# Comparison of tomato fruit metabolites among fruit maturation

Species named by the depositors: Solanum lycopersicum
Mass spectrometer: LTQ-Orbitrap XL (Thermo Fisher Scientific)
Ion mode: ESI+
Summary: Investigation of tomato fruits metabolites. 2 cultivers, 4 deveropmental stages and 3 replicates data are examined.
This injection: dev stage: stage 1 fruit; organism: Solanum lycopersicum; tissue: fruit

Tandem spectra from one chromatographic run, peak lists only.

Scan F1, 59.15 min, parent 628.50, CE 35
415.07 999
611.03 141

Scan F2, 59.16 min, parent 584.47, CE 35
371.08 999
567.09 182

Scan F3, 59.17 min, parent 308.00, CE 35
307.88 999
279.89 711
243.92 386
265.87 297
201.86 93
290.06 71
244.97 61
209.00 29

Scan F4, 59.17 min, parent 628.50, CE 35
415.07 999
611.00 129

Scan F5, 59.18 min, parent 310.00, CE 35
309.88 999
281.89 668
267.85 317
245.93 225
243.96 102
203.86 58
292.14 54
245.24 35

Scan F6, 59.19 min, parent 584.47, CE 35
371.11 999
567.01 188

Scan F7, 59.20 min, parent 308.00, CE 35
307.88 999
279.89 626
243.93 340
265.84 325
201.84 73
290.10 58
244.92 46

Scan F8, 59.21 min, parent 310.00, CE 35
309.89 999
281.86 669
267.87 287
245.92 248
243.89 109
203.85 61
291.84 58
201.89 27

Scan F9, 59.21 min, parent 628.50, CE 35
415.13 999
611.05 127

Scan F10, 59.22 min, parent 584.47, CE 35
371.09 999
567.06 172

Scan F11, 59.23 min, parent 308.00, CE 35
307.93 999
279.94 658
243.94 345
265.80 260
201.84 91
290.03 61
209.03 37
244.99 36
207.89 29

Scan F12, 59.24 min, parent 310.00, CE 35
309.98 999
281.95 654
267.82 292
245.85 266
243.87 100
203.91 61
292.05 39
201.90 28
208.94 26
